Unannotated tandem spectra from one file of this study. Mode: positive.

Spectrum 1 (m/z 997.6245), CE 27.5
184.074[100], 86.097[26], 520.340[24], 125.000[18]

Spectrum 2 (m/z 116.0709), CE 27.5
70.066[100], 116.071[16]

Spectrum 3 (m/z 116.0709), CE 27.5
70.066[100], 116.071[15]

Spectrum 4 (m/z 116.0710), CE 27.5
70.066[100], 116.071[15]

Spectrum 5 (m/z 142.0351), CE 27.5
119.019[100], 101.009[67], 142.035[65], 127.034[15]

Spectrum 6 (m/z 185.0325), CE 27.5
129.960[100], 66.072[91], 52.928[86], 86.012[85]

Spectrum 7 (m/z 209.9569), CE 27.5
209.957[100], 94.930[86], 192.930[34], 52.008[5]

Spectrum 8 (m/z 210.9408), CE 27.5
210.941[100], 112.896[17], 109.132[12], 120.945[11]

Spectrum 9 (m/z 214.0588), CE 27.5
214.059[100], 69.886[52], 103.226[10], 158.002[10], 71.749[10]

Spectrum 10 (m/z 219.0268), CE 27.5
219.026[100], 70.016[62], 167.945[17], 84.081[15]

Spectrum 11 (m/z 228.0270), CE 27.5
154.050[100], 70.066[78], 110.061[74], 182.093[63], 71.044[62], 80.050[49], 69.034[44], 71.040[41], 84.045[40], 50.977[39], 111.045[38], 66.083[38], 192.776[34], 202.776[33]

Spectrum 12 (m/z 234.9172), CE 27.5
136.940[100]

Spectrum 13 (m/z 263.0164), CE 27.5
263.016[100], 55.052[8], 130.971[7]

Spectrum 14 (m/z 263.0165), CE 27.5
263.017[100], 70.642[18], 191.636[11], 87.682[10], 125.235[10], 50.272[10], 88.632[10], 152.629[10]

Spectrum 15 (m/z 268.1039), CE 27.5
136.062[100], 268.104[7]

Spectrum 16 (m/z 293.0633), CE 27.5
293.063[100], 62.031[1], 100.133[1], 114.004[1]

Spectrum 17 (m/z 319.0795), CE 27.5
319.078[100], 139.059[16], 138.055[11], 156.066[10], 143.019[8], 99.045[8], 157.069[7], 119.020[7], 221.050[7], 145.035[7], 85.029[6], 84.097[5], 101.009[5], 59.067[5], 160.960[5], 54.069[5], 110.071[5]

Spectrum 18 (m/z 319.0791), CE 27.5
319.078[100], 264.218[4], 56.032[4], 51.908[3]

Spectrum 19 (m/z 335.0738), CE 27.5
335.074[100], 86.044[3], 66.896[3], 291.159[2]

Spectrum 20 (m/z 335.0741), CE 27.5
335.075[100], 70.040[18], 293.108[12], 101.009[10], 275.098[9], 185.066[8], 145.034[8], 131.019[7], 171.050[7], 215.040[7], 155.019[7], 317.070[7], 85.029[6], 286.075[6], 179.867[6], 113.009[5], 269.095[5], 123.912[5]

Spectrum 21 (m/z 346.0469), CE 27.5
346.048[100], 212.853[8], 70.066[6], 116.071[5], 328.039[4], 217.005[4], 85.029[3], 270.227[3]

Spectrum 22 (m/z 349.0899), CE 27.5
349.090[100], 248.898[3], 64.908[3], 98.012[2]

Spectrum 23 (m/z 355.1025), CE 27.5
193.050[100]

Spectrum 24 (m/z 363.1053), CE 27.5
363.105[100], 70.644[16], 51.192[6], 207.960[6], 67.002[6]

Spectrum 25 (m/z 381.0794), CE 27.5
381.080[100], 70.014[8], 219.027[4], 201.015[4], 163.083[2]

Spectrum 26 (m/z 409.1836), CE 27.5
409.184[100], 247.060[4], 247.130[2], 229.120[1]

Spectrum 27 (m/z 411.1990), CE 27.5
411.199[100], 69.822[1], 124.040[1], 70.066[1]

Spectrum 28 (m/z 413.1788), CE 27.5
413.179[100], 251.127[3], 70.066[1], 293.124[1], 81.070[1]

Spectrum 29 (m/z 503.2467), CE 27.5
503.247[100], 81.071[2], 471.221[1], 85.029[1], 341.194[1], 95.086[1], 100.113[1], 203.053[1], 459.221[1], 210.149[1], 55.055[1], 69.034[1], 113.024[1], 259.080[1], 67.055[1], 69.071[1], 93.070[1], 109.029[1], 147.044[1], 97.029[1], 123.117[1], 83.086[1], 107.086[1], 305.248[1]

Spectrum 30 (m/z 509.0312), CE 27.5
94.930[100], 166.915[72], 381.080[28]

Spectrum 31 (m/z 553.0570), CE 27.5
210.941[100], 381.079[11]

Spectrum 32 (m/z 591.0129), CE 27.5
248.897[100], 94.930[41], 206.886[13]

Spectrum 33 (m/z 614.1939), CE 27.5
136.062[100], 268.104[33]

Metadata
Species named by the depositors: Pleuropterus multiflorus
Instrument: Q Exactive
Project: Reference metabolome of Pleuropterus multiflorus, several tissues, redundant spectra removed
